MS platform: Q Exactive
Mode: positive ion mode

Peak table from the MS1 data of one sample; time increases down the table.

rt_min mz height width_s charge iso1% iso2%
2.82 243.684 8.5e4 17 - - -
2.82 436.137 6.7e4 17 - - -
2.85 189.059 1.8e5 32 - - -
2.85 202.180 1.5e5 42 - - -
2.85 172.080 1.4e5 29 - - -
2.85 229.082 7.1e4 20 - - -
2.85 116.071 5.7e4 8 - - -
2.85 229.051 5.6e4 20 - - -
2.85 751.543 5.4e4 17 - - -
2.85 259.042 5.2e4 30 - - -
2.85 352.160 4.5e4 17 - - -
2.85 199.144 4.5e4 15 - - -
2.87 443.059 2.3e5 54 - - -
2.87 204.050 2.3e5 29 - - -
2.87 161.044 1.2e5 20 - - -
2.87 215.066 8.1e4 45 - - -
2.87 145.030 8.1e4 12 - - -
2.87 591.205 6.2e4 12 - - -
2.87 496.147 6.2e4 17 - - -
2.87 152.071 6.0e4 23 - - -
2.87 437.121 5.7e4 15 - - -
2.87 252.107 5.3e4 17 - - -
2.87 174.040 5.2e4 27 - - -
2.87 753.165 4.4e4 12 - - -
2.90 505.168 4.7e5 100 1 20 -
2.90 243.097 1.3e5 23 - - -
2.90 487.159 1.1e5 39 - - -
2.90 396.113 9.0e4 41 - - -
2.90 333.334 7.3e4 29 - - -
2.90 256.092 5.7e4 18 - - -
2.90 142.086 5.2e4 14 - - -
2.90 256.102 4.9e4 14 - - -
2.90 239.087 4.6e4 11 - - -
2.92 178.071 2.7e5 42 - - -
2.92 542.153 2.0e5 21 - - -
2.92 222.061 1.9e5 29 - - -
2.92 246.170 1.9e5 32 - - -
2.92 446.095 1.8e5 32 - - -
2.92 721.140 1.0e5 45 - - -
2.92 170.092 8.9e4 26 - - -
2.92 367.134 8.2e4 20 - - -
2.92 176.055 7.3e4 21 - - -
2.92 375.072 6.8e4 20 - - -
2.92 574.178 5.7e4 18 - - -
2.92 202.107 4.7e4 12 - - -
2.95 160.060 2.7e5 24 - - -
2.95 463.065 1.0e5 29 - - -
2.95 167.093 9.8e4 27 - - -
2.95 156.029 8.7e4 23 - - -
2.95 482.131 7.5e4 14 - - -
2.95 125.035 6.7e4 23 - - -
2.95 414.068 6.6e4 14 - - -
2.95 509.128 6.2e4 17 - - -
2.95 229.998 6.2e4 14 - - -
2.95 128.071 4.8e4 14 - - -
2.97 346.076 5.1e5 23 1 20 -
2.97 105.954 2.1e5 27 - - -
2.97 236.113 1.9e5 33 - - -
2.97 248.113 1.4e5 35 - - -
2.97 131.962 9.1e4 26 - - -
2.97 289.102 8.3e4 24 - - -
2.97 405.131 6.8e4 8 - - -
2.97 191.066 5.9e4 17 - - -
3.00 510.124 2.8e5 27 - - -
3.00 415.065 2.7e5 41 - - -
3.00 264.107 2.6e5 38 - - -
3.00 277.218 1.8e5 36 - - -
3.00 132.066 1.2e5 72 - - -
3.00 205.051 8.4e4 29 - - -
3.00 254.937 7.0e4 14 - - -
3.00 130.050 6.6e4 32 - - -
3.00 442.063 5.6e4 17 - - -
3.00 528.174 5.6e4 15 - - -
3.00 289.055 5.2e4 18 - - -
3.00 278.087 5.1e4 9 - - -
3.00 180.065 5.1e4 11 - - -
3.00 245.194 4.8e4 8 - - -
3.02 474.090 4.8e5 63 - - -
3.02 250.941 3.5e5 21 - - -
3.02 192.888 3.2e5 20 - - -
3.02 162.009 3.1e5 36 - - -
3.02 252.939 2.9e5 24 - - -
3.02 170.118 1.3e5 51 - - -
3.02 469.073 1.3e5 27 - - -
3.02 216.050 1.2e5 39 - - -
3.02 216.087 9.0e4 38 - - -
3.02 514.157 7.2e4 11 - - -
3.02 236.910 5.5e4 8 - - -
3.02 244.042 5.4e4 20 - - -
3.05 194.886 3.3e5 20 - - -
3.05 246.097 2.4e5 38 - - -
3.05 218.066 1.8e5 27 - - -
3.05 626.028 1.7e5 21 1 32 -
3.05 164.007 1.3e5 35 - - -
3.05 184.108 9.1e4 35 - - -
3.05 196.884 8.3e4 9 - - -
3.05 369.102 8.3e4 23 - - -
3.05 172.060 7.3e4 24 - - -
3.05 189.087 7.0e4 14 - - -
3.05 144.978 6.4e4 9 - - -
3.05 535.110 6.3e4 11 - - -
3.05 74.060 6.3e4 32 - - -
3.05 420.094 6.2e4 41 - - -
3.05 234.912 6.1e4 9 - - -
3.07 322.847 4.2e5 18 - - -
3.07 198.076 3.1e5 26 - - -
3.07 326.843 2.6e5 17 - - -
3.07 454.099 1.6e5 42 - - -
3.07 145.979 7.6e4 20 - - -
3.07 230.102 7.1e4 35 - - -
3.07 413.778 6.9e4 15 - - -
3.10 350.124 2.1e5 13 - - -
3.10 144.976 7.6e4 15 - - -
3.10 714.962 6.7e4 14 - - -
3.10 350.037 6.5e4 18 - - -
3.10 183.076 6.3e4 13 - - -
3.10 325.103 6.0e4 15 - - -
3.12 346.093 4.6e5 12 - - -
3.12 271.064 3.3e5 27 - - -
3.12 255.033 2.7e5 34 - - -
3.12 567.135 1.6e5 28 - - -
3.12 398.146 1.2e5 13 - - -
3.12 540.154 1.1e5 15 - - -
3.12 486.089 9.2e4 19 - - -
3.12 562.427 8.2e4 13 - - -
3.12 254.037 7.7e4 16 - - -
3.12 237.023 7.7e4 28 - - -
3.12 306.081 7.0e4 20 - - -
3.15 483.167 4.7e5 9 - - -
3.15 294.098 2.8e5 12 - - -
3.15 277.015 2.7e5 30 - - -
3.15 157.170 2.6e5 59 - - -
3.15 435.053 2.6e5 18 - - -
3.15 330.084 2.4e5 13 - - -
3.15 364.104 2.4e5 12 - - -
3.15 588.137 2.0e5 9 - - -
3.15 628.168 1.9e5 16 - - -
3.15 587.141 1.8e5 7 - - -
3.15 345.097 1.5e5 12 - - -
3.15 246.061 1.5e5 22 - - -
3.15 627.172 1.4e5 10 - - -
3.15 231.067 1.2e5 15 - - -
3.15 386.086 1.1e5 10 - - -
3.15 428.106 1.1e5 7 - - -
3.15 141.035 1.1e5 16 - - -
3.15 600.175 1.1e5 10 - - -
3.15 352.121 1.0e5 7 - - -
3.15 219.067 1.0e5 19 - - -
3.15 240.086 9.5e4 19 - - -
3.15 803.894 9.5e4 17 - - -
3.15 137.071 8.6e4 40 - - -
3.15 93.021 6.5e4 20 - - -
3.17 412.125 5.1e5 7 - - -
3.17 423.141 5.1e5 9 - - -
3.17 383.118 4.7e5 21 1 30 -
3.17 422.157 4.5e5 9 - - -
3.17 396.130 4.4e5 6 - - -
3.17 624.031 3.5e5 23 1 45 -
3.17 133.049 3.5e5 21 - - -
3.17 511.159 3.2e5 27 - - -
3.17 366.155 2.8e5 7 - - -
3.17 537.185 2.6e5 7 - - -
3.17 380.134 2.5e5 12 - - -
3.17 414.141 2.3e5 6 - - -
3.17 481.194 2.2e5 9 - - -
3.17 600.241 1.8e5 21 - - -
3.17 129.035 1.6e5 15 - - -
3.17 347.054 1.6e5 12 - - -
3.17 541.216 1.5e5 44 - - -
3.17 249.077 1.5e5 19 - - -
3.17 434.057 1.4e5 13 - - -
3.17 417.081 1.4e5 10 - - -
3.17 276.076 1.3e5 10 - - -
3.17 479.132 1.2e5 20 - - -
3.17 368.099 1.2e5 19 - - -
3.17 232.081 1.2e5 43 - - -
3.17 412.161 1.1e5 10 - - -
3.17 187.041 1.1e5 21 - - -
3.17 159.046 1.0e5 22 - - -
3.17 145.030 9.7e4 21 - - -
3.17 633.125 9.4e4 13 - - -
3.17 473.139 8.4e4 53 - - -
3.17 421.160 7.9e4 7 - - -
3.17 276.019 7.6e4 18 - - -
3.17 473.264 7.5e4 15 - - -
3.17 273.060 6.6e4 9 - - -
3.17 368.118 6.1e4 26 - - -
3.20 343.130 4.8e5 22 - - -
3.20 342.134 1.3e5 19 - - -
3.20 151.060 9.6e4 16 - - -
3.20 404.100 8.4e4 18 - - -
3.20 188.075 8.3e4 28 - - -
3.20 312.077 8.0e4 21 - - -
3.22 205.082 1.3e5 42 - - -
3.22 149.071 9.8e4 22 - - -
3.25 169.061 3.9e5 41 - - -
3.25 512.159 2.8e5 18 - - -
3.25 347.144 1.8e5 21 - - -
3.25 318.086 1.6e5 18 - - -
3.25 409.126 1.2e5 12 - - -
